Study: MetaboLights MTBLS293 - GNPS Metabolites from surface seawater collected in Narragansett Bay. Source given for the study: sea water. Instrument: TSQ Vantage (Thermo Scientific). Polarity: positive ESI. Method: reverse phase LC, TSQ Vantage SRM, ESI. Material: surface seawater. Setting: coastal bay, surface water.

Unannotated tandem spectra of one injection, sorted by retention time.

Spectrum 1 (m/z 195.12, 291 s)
{"ions": [[88.9102,148],[132.9970,250],[134.9876,85],[137.9596,104],[151.0493,103],[153.8903,1000],[177.0692,201]]}

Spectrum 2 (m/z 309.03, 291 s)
{"ions": [[163.0880,201],[219.0320,1000],[220.1919,188],[240.0191,113],[245.2016,257],[245.9507,156],[248.9132,103],[251.2241,299],[252.2507,182],[262.9428,397],[268.0187,523],[272.2277,208],[290.2432,819],[291.1028,740]]}

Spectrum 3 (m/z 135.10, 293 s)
{"ions": [[58.9243,255],[62.9658,159],[72.8925,280],[76.9207,132],[87.0723,140],[88.9865,608],[90.9189,98],[92.9660,176],[99.0982,51],[101.1189,141],[106.8874,614],[117.0842,1000]]}

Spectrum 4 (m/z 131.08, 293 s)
{"ions": [[74.0192,80],[85.0219,622],[86.0263,55],[87.0130,247],[88.0454,84],[89.9344,1000],[100.9770,102],[102.0317,41],[112.9301,522],[114.0152,775],[122.0437,37]]}

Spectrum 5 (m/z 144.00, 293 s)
{"ions": [[58.9044,146],[70.9944,113],[84.0153,78],[84.8733,214],[97.9575,156],[99.9163,191],[101.0003,138],[101.9990,93],[102.9148,49],[116.0425,139],[117.0584,82],[124.9939,49],[125.9117,1000],[127.0801,677]]}

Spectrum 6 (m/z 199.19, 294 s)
{"ions": [[82.9942,71],[94.9907,51],[96.9675,68],[98.0305,41],[108.0812,65],[110.8495,47],[111.9797,42],[114.0001,40],[152.9880,83],[157.9167,445],[163.0720,98],[181.0685,415],[182.0846,57],[199.1913,1000]]}

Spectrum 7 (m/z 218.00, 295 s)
{"ions": [[109.0701,99],[112.0952,78],[122.9919,152],[147.0511,71],[154.9930,270],[159.9555,83],[170.9023,96],[171.8204,410],[176.7991,1000],[183.1134,59],[190.1239,149],[199.0084,203],[199.9478,915],[201.0276,629]]}

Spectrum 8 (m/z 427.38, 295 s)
{"ions": [[128.9948,455],[146.9909,94],[148.9307,93],[251.3044,63],[268.2443,58],[269.0124,1000],[286.2780,79],[287.1180,684],[381.2328,328],[384.0789,76],[388.9626,119],[391.0910,301],[408.9066,187],[418.2916,119]]}

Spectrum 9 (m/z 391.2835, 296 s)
{"ions": [[148.9582,1000],[149.9077,467],[166.8598,259],[167.7994,124],[260.8114,145],[261.7324,121],[278.9195,254],[279.9573,295],[375.0593,56]]}

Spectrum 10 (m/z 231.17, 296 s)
{"ions": [[71.9055,1000],[85.9536,32],[127.0046,50],[132.0131,220],[144.9971,46],[158.8957,36],[184.9916,279],[187.2341,33],[188.9476,47],[189.9048,61],[202.2311,54],[213.1348,353]]}

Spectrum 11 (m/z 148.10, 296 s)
{"ions": [[68.9480,80],[74.0742,84],[102.0602,267],[102.9880,100],[104.9156,117],[106.0957,128],[107.0042,311],[119.9048,108],[121.0408,49],[126.9996,124],[129.9756,1000],[131.0507,144],[133.1163,73]]}

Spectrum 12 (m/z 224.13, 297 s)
{"ions": [[121.0749,56],[133.8994,64],[164.9857,648],[176.9482,136],[178.1228,764],[179.1390,44],[182.8578,1000],[188.1904,82],[197.0376,71],[201.0165,92],[206.0293,103],[206.9799,450],[208.1625,54],[215.1687,80]]}

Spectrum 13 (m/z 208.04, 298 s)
{"ions": [[100.9057,110],[126.0137,134],[136.1539,100],[136.9187,116],[149.0834,382],[151.9840,158],[162.2069,199],[163.9575,118],[165.0208,108],[166.9101,1000],[179.9259,102],[181.0808,125],[185.0002,316],[189.9508,701]]}

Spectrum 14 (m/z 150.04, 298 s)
{"ions": [[87.9164,72],[103.9870,105],[105.0599,61],[109.0413,57],[121.9865,31],[128.9205,189],[130.9444,38],[131.8848,1000],[132.9104,190],[141.8984,31]]}

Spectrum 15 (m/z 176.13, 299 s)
{"ions": [[90.1118,38],[114.0931,46],[114.9888,46],[129.9570,130],[130.9504,31],[134.9529,126],[147.8627,57],[156.0379,56],[157.9573,1000],[158.8375,664]]}

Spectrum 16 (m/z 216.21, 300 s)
{"ions": [[99.0520,57],[116.0931,88],[126.1525,80],[156.1688,140],[160.0400,369],[169.9720,540],[171.0435,480],[173.0992,142],[175.0755,1000],[185.9918,116],[188.2013,145],[192.8228,272],[198.1582,521],[199.0757,664]]}

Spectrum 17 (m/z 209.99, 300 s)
{"ions": [[93.0705,48],[96.0551,109],[129.1519,57],[150.0397,149],[152.9844,55],[154.1845,119],[167.9992,112],[168.8267,1000],[183.1709,108],[186.9393,85],[192.1105,731],[193.0421,581],[194.0669,334],[195.1301,156]]}

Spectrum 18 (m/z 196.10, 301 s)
{"ions": [[89.0528,73],[133.0182,143],[134.0329,84],[136.1634,72],[137.0550,73],[139.0656,74],[149.9076,576],[154.0607,57],[154.8817,499],[161.0127,535],[167.9317,195],[175.0488,105],[178.0835,432],[179.0141,1000]]}

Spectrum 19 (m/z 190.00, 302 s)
{"ions": [[120.0882,38],[128.9986,69],[143.1188,111],[144.0407,98],[145.1927,226],[146.0134,59],[147.0136,44],[148.0625,275],[148.8623,1000],[159.8421,78],[161.0850,33],[161.8029,150],[172.1503,403],[172.9707,242]]}

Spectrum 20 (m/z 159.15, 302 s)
{"ions": [[71.9703,91],[96.8656,863],[98.9844,115],[106.9696,87],[113.0182,74],[114.0417,708],[114.9221,110],[116.0529,159],[116.9105,508],[131.1387,133],[137.9999,128],[138.9545,104],[141.0276,1000],[142.0473,178]]}

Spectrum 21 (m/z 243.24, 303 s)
{"ions": [[197.0705,31],[198.1918,1000],[201.8223,37],[225.0208,134],[225.9526,140],[237.2032,44]]}

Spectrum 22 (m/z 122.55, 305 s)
{"ions": [[85.9511,97],[94.9844,1000],[102.0810,148],[104.0508,597],[105.9167,41]]}

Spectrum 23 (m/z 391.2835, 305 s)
{"ions": [[148.9560,1000],[150.0814,875],[150.9755,1000],[166.9795,577],[169.0509,419],[249.9827,130],[258.0711,242],[261.9503,147],[262.7981,236],[279.9583,247],[281.2859,246],[346.8831,942],[356.7375,144],[375.0130,128]]}

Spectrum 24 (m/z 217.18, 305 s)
{"ions": [[72.9636,121],[127.0347,188],[145.1052,216],[155.1360,856],[167.0937,138],[171.1507,219],[173.0430,1000],[173.9353,133],[175.0165,176],[175.8947,294],[185.0430,124],[189.0631,170],[199.1160,998],[200.1437,709]]}

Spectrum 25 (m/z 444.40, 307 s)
{"ions": [[248.0314,46],[286.1115,71],[313.0313,47],[331.7885,64],[346.3367,59],[398.2846,90],[399.2644,117],[400.2281,132],[400.8683,53],[403.9149,69],[408.1455,52],[409.1119,60],[426.2116,160],[427.0884,1000]]}

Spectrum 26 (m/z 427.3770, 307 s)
{"ions": [[141.0833,177],[169.0798,135],[186.0172,185],[244.9511,421],[269.0412,1000],[270.3323,635],[288.0327,682],[316.2237,154],[364.8848,340],[387.0569,323],[392.0435,212],[410.0355,139],[410.7687,445],[419.2314,290]]}

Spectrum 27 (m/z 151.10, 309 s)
{"ions": [[88.9154,1000],[94.9565,37],[106.9896,127],[109.9209,566],[123.0582,61],[123.9749,44],[130.1727,949],[133.0116,920],[134.1311,44],[139.0574,267]]}

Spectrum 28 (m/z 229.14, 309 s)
{"ions": [[111.0922,46],[115.9920,147],[128.9654,357],[146.9565,464],[150.9431,36],[155.9768,45],[183.0503,50],[187.0282,53],[187.8389,122],[193.0345,131],[202.2187,35],[211.0401,1000],[212.2497,59]]}

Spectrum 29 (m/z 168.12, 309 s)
{"ions": [[109.0349,60],[111.0514,93],[112.0370,123],[126.9279,414],[140.1626,44],[141.1316,66],[149.8941,659],[151.0237,1000]]}

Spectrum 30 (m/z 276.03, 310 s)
{"ions": [[132.9656,143],[176.1753,131],[196.8596,307],[215.2685,228],[230.1603,305],[233.8482,135],[234.8218,1000],[239.9742,148],[256.9547,275],[257.9735,299],[259.0486,458],[267.1642,163],[269.2886,548],[271.1836,125]]}

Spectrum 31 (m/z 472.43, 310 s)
{"ions": [[287.1667,36],[299.0395,64],[335.8501,286],[388.9973,127],[399.7500,33],[415.2172,280],[426.0224,251],[427.0998,1000],[435.9682,103],[454.1671,175]]}

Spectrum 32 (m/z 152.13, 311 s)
{"ions": [[83.0693,31],[89.0820,43],[89.9270,56],[97.0779,37],[107.9730,263],[109.0108,37],[112.0883,31],[120.9038,64],[125.1473,140],[129.0900,66],[130.8235,57],[131.9902,41],[134.0309,607],[135.0120,1000]]}

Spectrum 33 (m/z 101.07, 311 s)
{"ions": [[58.0437,127],[58.9127,506],[72.0651,39],[72.9165,85],[74.0214,155],[82.9558,1000]]}

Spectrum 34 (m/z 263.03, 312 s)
{"ions": [[175.0782,34],[216.9259,1000],[234.9032,109],[245.0524,113]]}

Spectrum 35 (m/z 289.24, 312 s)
{"ions": [[145.0911,284],[154.9245,77],[156.0018,73],[159.0680,56],[175.0324,94],[194.8236,55],[195.9010,77],[225.1155,77],[227.1516,111],[229.0111,127],[247.7973,80],[265.7863,77],[271.0856,1000],[271.9390,96]]}

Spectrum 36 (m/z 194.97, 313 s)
{"ions": [[57.8908,34],[88.9519,177],[133.0576,130],[134.9459,162],[138.0066,117],[149.0629,69],[151.1253,31],[152.9860,81],[153.8963,1000],[166.0289,41],[167.1214,41],[174.0005,32],[177.1087,245]]}

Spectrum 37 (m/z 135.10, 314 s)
{"ions": [[58.8960,276],[72.8947,433],[76.9811,51],[88.9077,729],[106.8629,1000],[108.1117,44],[114.1354,196],[116.9506,906],[119.0103,48]]}

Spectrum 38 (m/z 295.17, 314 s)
{"ions": [[86.0490,207],[182.1488,595],[201.0912,84],[217.0971,52],[219.2503,40],[249.1418,90],[253.8202,251],[267.1191,76],[271.9258,41],[277.0540,1000],[285.7787,36]]}

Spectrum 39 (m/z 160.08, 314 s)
{"ions": [[87.1075,48],[100.0558,32],[114.0459,228],[115.0537,63],[115.9902,147],[117.1163,46],[118.9833,55],[127.9933,88],[141.9948,1000],[143.0725,220]]}

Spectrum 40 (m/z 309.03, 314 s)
{"ions": [[136.9605,43],[190.8055,99],[219.0518,523],[219.9551,65],[231.1236,55],[240.2039,46],[243.9882,106],[263.0745,1000],[265.0639,83],[267.8090,289],[290.1616,186],[291.2651,544],[291.9710,51],[299.6775,57]]}

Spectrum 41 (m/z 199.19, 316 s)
{"ions": [[81.0237,71],[82.9370,68],[83.9277,77],[85.9876,57],[92.9159,61],[96.8766,68],[98.1020,78],[107.9120,86],[111.0382,94],[114.8969,63],[122.0808,80],[157.8253,1000],[180.9874,422],[182.0982,68]]}

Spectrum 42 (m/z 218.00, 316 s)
{"ions": [[154.9348,404],[157.0633,105],[157.9795,172],[160.0088,79],[161.8414,75],[163.0395,104],[171.9299,149],[173.1368,141],[177.0135,1000],[179.9009,83],[197.0934,78],[199.0366,191],[199.9063,489],[201.1244,310]]}

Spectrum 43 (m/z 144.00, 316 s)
{"ions": [[59.0057,181],[70.9716,91],[84.9745,276],[88.0365,214],[97.9855,360],[99.0399,66],[99.8740,226],[101.0294,123],[102.0046,131],[102.9786,74],[116.0852,385],[124.9858,95],[126.0259,1000],[126.9615,896]]}

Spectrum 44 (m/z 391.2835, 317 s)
{"ions": [[148.9236,1000],[149.9497,671],[166.9439,440],[167.9701,86],[261.9337,62],[278.9243,171],[279.9977,340]]}

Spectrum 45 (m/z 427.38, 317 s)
{"ions": [[128.9158,316],[140.9771,94],[268.3047,66],[269.1026,1000],[287.0402,521],[336.9595,30],[363.0299,36],[381.0653,33],[409.1818,75]]}

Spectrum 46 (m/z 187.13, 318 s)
{"ions": [[87.8886,144],[96.8586,233],[112.9285,57],[124.8637,364],[129.9935,41],[140.9267,90],[143.0074,289],[145.8264,1000],[155.0116,44],[157.0344,43],[159.1038,51],[164.0009,45],[169.0673,471],[169.9786,99]]}

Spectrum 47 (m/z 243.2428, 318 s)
{"ions": [[104.0779,37],[156.0341,42],[181.1171,34],[184.0200,57],[189.0030,58],[198.1007,347],[199.1808,1000],[201.7770,39],[203.0386,316],[208.1234,104],[216.0918,56],[226.0834,326],[227.0763,331],[228.9077,44]]}

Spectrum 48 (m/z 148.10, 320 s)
{"ions": [[69.0336,36],[71.9758,77],[87.9396,32],[102.0198,250],[102.9950,50],[105.0568,205],[106.8680,84],[107.9777,98],[116.1140,33],[119.9568,126],[120.9227,100],[127.8863,33],[129.9489,1000]]}

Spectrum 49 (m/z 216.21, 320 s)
{"ions": [[111.1315,96],[118.1576,34],[122.0157,52],[130.0501,115],[132.0398,33],[159.0784,108],[159.8121,112],[169.9398,350],[171.1492,476],[173.0006,58],[174.9749,531],[188.0517,294],[198.0036,713],[199.1522,1000]]}

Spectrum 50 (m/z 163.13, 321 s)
{"ions": [[72.9886,142],[84.9614,31],[91.0882,259],[105.0836,73],[106.9561,209],[117.0438,100],[119.9291,95],[120.9690,1000],[121.9749,342],[136.1366,32],[139.8624,86],[146.0099,51]]}

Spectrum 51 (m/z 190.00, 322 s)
{"ions": [[85.9885,48],[142.9975,99],[144.0173,75],[145.0288,66],[147.9059,59],[148.8459,1000],[154.9936,107],[157.8702,37],[162.9833,115],[168.9853,172],[171.8394,388],[173.0856,341],[180.8847,38]]}

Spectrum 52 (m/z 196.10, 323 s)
{"ions": [[84.0447,53],[133.0252,83],[137.0104,65],[149.9524,318],[151.1502,66],[152.0406,54],[153.8842,97],[154.8864,1000],[160.9823,877],[168.0137,58],[175.1874,109],[178.1593,541],[179.0453,387],[196.0980,306]]}

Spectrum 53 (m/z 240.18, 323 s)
{"ions": [[180.1894,32],[184.1228,31],[194.1563,90],[195.1190,1000],[198.9557,138],[222.1535,263],[223.1684,167],[225.0585,58]]}

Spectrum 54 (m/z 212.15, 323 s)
{"ions": [[118.9832,47],[152.0906,31],[170.0013,1000],[170.9964,116],[175.9383,37],[194.0777,105],[195.0529,160]]}

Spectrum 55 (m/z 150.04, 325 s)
{"ions": [[88.0125,82],[104.1337,102],[105.9180,309],[109.0401,41],[121.9271,134],[131.8803,1000],[133.0173,345],[137.0697,35]]}

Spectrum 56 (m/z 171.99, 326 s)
{"ions": [[71.8754,104],[88.9265,1000],[89.9932,77],[125.8720,553],[130.1274,34],[130.8635,44],[144.0698,31],[145.0162,33],[154.0614,87],[155.0683,115]]}

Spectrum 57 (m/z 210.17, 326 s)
{"ions": [[154.1066,423],[164.8317,163],[165.9499,150],[168.1152,547],[168.9552,1000],[174.9659,175],[178.0642,107],[181.9486,225],[183.0178,89],[187.0346,98],[192.0812,565],[192.9894,995],[194.1684,179],[195.0890,79]]}

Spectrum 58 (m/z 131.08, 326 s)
{"ions": [[69.9039,36],[71.9845,30],[74.0627,59],[75.0287,38],[84.9384,865],[85.9391,118],[86.9493,140],[89.8933,784],[101.0145,94],[109.8955,156],[112.8979,798],[113.9392,1000],[122.0099,40]]}

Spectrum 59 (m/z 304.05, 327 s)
{"ions": [[191.1405,344],[192.0978,165],[199.0848,456],[257.1622,213],[258.1300,703],[261.2332,219],[262.9188,1000],[266.9275,238],[276.0888,254],[280.8434,272],[285.2332,337],[285.8195,605],[287.1409,579],[296.1656,136]]}

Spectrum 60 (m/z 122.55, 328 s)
{"ions": [[78.8791,497],[80.8862,160],[82.0820,123],[87.9573,72],[88.9731,72],[93.9519,99],[94.9983,802],[101.9684,1000],[104.0705,490],[105.0094,352],[111.8614,87]]}

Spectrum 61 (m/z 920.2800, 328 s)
{"ions": [[322.3358,102],[587.2833,517],[596.0174,231],[749.3394,754],[758.1991,293],[823.5328,112],[830.2915,1000],[847.7797,124],[911.2488,663]]}

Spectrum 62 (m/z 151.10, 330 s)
{"ions": [[88.9356,1000],[106.8904,183],[108.9378,50],[109.8505,606],[110.9479,39],[122.9317,114],[132.9494,718],[133.9694,42],[139.1064,104],[151.1014,89]]}

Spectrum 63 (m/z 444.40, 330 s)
{"ions": [[216.9221,122],[258.1198,129],[316.2410,334],[329.3148,201],[337.3338,201],[380.0313,163],[383.1205,169],[402.9679,270],[407.8897,187],[408.9207,326],[425.7540,370],[426.2564,231],[427.0938,801],[429.2529,1000]]}

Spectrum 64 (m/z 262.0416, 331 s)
{"ions": [[116.9667,146],[119.9709,116],[156.0011,116],[167.8468,142],[202.0231,115],[202.7781,197],[215.9438,243],[218.9521,127],[220.0238,1000],[221.0273,621],[238.7645,334],[243.8172,380],[245.1319,967],[247.2002,122]]}

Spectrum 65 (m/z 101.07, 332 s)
{"ions": [[59.8896,1000],[73.9054,240],[82.9592,804]]}

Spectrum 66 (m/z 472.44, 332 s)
{"ions": [[146.8887,86],[277.1788,170],[342.7099,76],[343.6972,153],[356.2568,158],[375.0583,159],[414.2902,122],[425.6953,812],[427.0240,1000],[437.0996,424],[448.7342,278],[454.0014,156],[462.4930,146],[463.7584,240]]}

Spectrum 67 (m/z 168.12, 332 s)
{"ions": [[108.9490,60],[110.9090,55],[111.9097,200],[122.0377,49],[125.9739,304],[126.8930,432],[140.1871,170],[141.0312,122],[147.0773,133],[149.8982,1000],[150.9847,870]]}

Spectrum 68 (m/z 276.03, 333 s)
{"ions": [[116.9783,165],[217.0695,193],[219.0950,149],[221.8953,183],[230.0554,110],[233.7641,83],[234.9785,1000],[236.1077,234],[239.9156,207],[240.8347,99],[257.0828,367],[257.9584,679],[259.0625,724],[267.2843,117]]}

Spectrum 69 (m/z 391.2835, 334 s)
{"ions": [[148.9953,948],[149.9215,1000],[150.9766,477],[166.0170,122],[167.0323,128],[261.3112,92],[279.9850,285],[280.9076,301],[306.9062,122],[327.0047,209],[335.6606,136],[351.9868,387],[375.1251,645],[384.0999,183]]}

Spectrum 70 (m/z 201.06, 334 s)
{"ions": [[108.9704,46],[111.0112,80],[114.0516,108],[128.9230,380],[154.9081,197],[156.1028,51],[156.9565,57],[159.0455,63],[159.9834,376],[165.0682,56],[173.0641,106],[180.1281,46],[182.9652,1000],[184.0840,51]]}

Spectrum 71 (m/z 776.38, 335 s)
{"ions": [[474.3273,234],[545.2734,553],[576.4042,186],[624.0391,208],[640.4749,170],[641.4028,275],[642.3549,204],[705.3424,125],[723.3556,380],[740.3277,171],[741.1639,1000],[758.2366,371],[758.7574,158],[759.2765,304]]}

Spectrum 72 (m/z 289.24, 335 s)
{"ions": [[115.9986,50],[134.9506,38],[139.0313,55],[144.9077,49],[158.9916,51],[172.1720,84],[181.1424,70],[194.8750,102],[206.9380,121],[242.9363,283],[245.1889,46],[247.9078,254],[253.0103,144],[271.1431,1000]]}

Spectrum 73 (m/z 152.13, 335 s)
{"ions": [[95.9998,121],[104.9700,100],[107.0309,95],[107.8573,384],[108.8970,136],[109.8886,253],[111.0025,399],[124.0883,126],[125.0652,187],[129.0173,46],[132.0325,35],[133.9603,911],[134.9806,1000],[139.9009,124]]}

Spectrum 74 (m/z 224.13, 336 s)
{"ions": [[93.0778,99],[120.9094,53],[164.0180,85],[164.8987,457],[166.9762,48],[177.0370,186],[178.0221,743],[178.9637,42],[182.1243,45],[182.8925,1000],[206.1767,212],[207.1264,467],[208.1395,50],[209.0630,76]]}

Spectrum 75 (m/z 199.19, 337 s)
{"ions": [[81.0365,71],[82.0468,68],[83.0196,46],[84.0530,51],[96.0956,48],[97.1073,64],[97.9235,62],[106.9654,51],[110.9625,57],[122.1032,47],[157.0466,106],[157.9409,1000],[163.0724,62],[180.9564,223]]}

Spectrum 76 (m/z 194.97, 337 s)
{"ions": [[57.8952,60],[88.9369,185],[123.1139,42],[132.9594,161],[134.9444,296],[136.0196,36],[138.0650,70],[152.8627,112],[153.8972,1000],[166.0277,94],[167.0648,37],[176.0697,32],[177.0172,221]]}

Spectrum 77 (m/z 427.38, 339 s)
{"ions": [[128.9191,175],[230.2646,48],[251.2862,67],[269.0968,1000],[287.0426,533],[363.2695,50],[408.8879,38],[410.2376,47]]}

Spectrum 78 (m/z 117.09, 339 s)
{"ions": [[59.0406,31],[70.9443,111],[71.9872,150],[73.0490,44],[73.9850,59],[74.9258,1000],[75.9623,138],[83.9750,75],[95.8545,306],[98.9242,421],[99.9680,473],[104.8470,134]]}

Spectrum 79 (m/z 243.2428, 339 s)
{"ions": [[169.0868,101],[171.9318,94],[181.9532,43],[183.2055,44],[192.1311,91],[198.1956,417],[199.1870,1000],[200.0526,59],[203.0054,271],[211.9962,66],[214.8185,41],[226.0296,354],[226.8880,206],[238.2305,159]]}

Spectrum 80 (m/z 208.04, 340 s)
{"ions": [[111.0866,87],[136.0744,181],[149.0956,665],[152.0452,85],[163.1321,124],[165.0236,113],[165.9399,169],[166.9108,1000],[180.2094,130],[184.8475,357],[187.0210,167],[187.7906,85],[189.9795,985],[190.9893,619]]}

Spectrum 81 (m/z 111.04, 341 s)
{"ions": [[68.9128,65],[69.9849,42],[84.0431,137],[93.9826,54],[99.1284,1000]]}

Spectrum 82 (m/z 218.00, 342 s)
{"ions": [[72.9839,62],[99.0160,62],[114.9043,57],[146.9858,65],[154.9372,104],[155.9715,51],[157.9137,51],[172.0037,197],[173.0825,92],[176.9446,1000],[183.0248,69],[189.7801,60],[199.9946,300],[201.1262,490]]}

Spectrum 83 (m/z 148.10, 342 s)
{"ions": [[68.0499,87],[71.9594,160],[85.0815,245],[86.1079,93],[102.9319,363],[106.9069,199],[120.0643,493],[127.0140,533],[129.9713,945],[131.0854,1000],[136.0895,675]]}

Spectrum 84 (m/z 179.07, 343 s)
{"ions": [[88.9828,198],[105.9934,88],[117.0998,159],[123.0581,195],[133.1178,103],[136.1379,149],[137.0272,798],[137.9422,341],[147.0692,152],[151.0842,217],[152.0912,151],[161.1440,1000],[166.8502,175],[170.1962,92]]}

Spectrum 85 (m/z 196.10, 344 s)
{"ions": [[89.0788,102],[89.9904,77],[118.9462,83],[138.1234,80],[149.9695,360],[154.0157,128],[154.8298,775],[160.9344,1000],[166.1157,86],[167.8790,161],[175.1915,119],[177.9842,437],[178.9923,575],[186.7754,78]]}

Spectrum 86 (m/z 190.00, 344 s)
{"ions": [[86.1115,33],[136.9807,82],[143.9280,94],[145.1229,59],[145.9658,73],[147.1632,129],[148.8331,1000],[162.1985,31],[166.8921,103],[168.9715,357],[171.0461,44],[172.0488,108],[173.1001,296]]}

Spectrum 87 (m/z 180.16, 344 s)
{"ions": [[87.9230,184],[89.9657,117],[90.9491,47],[95.0082,85],[121.0301,43],[133.9311,127],[138.9188,301],[140.0169,83],[147.9984,79],[152.0446,200],[162.1192,1000],[163.1016,377]]}

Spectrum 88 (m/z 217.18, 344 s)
{"ions": [[72.9621,238],[99.0063,123],[110.9448,118],[127.0187,557],[154.9750,440],[158.9876,141],[171.0085,308],[173.0311,805],[175.0068,271],[175.9544,518],[188.9815,171],[198.9470,1000],[200.1075,145],[217.1784,269]]}

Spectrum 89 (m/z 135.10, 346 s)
{"ions": [[72.9771,453],[88.9265,1000],[116.8892,524]]}

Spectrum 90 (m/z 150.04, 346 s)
{"ions": [[87.9975,71],[103.9394,206],[105.1115,42],[109.9916,79],[121.0752,40],[122.0907,345],[122.9119,117],[131.8630,1000],[132.9887,197],[134.9755,44],[137.1669,263],[139.8433,30]]}

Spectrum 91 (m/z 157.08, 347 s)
{"ions": [[57.9541,155],[89.0318,35],[94.9814,62],[96.9987,314],[111.1359,103],[113.1093,70],[114.0496,167],[115.0334,74],[115.8758,772],[129.1079,73],[129.8808,57],[137.0357,100],[138.9492,1000],[139.9430,121]]}
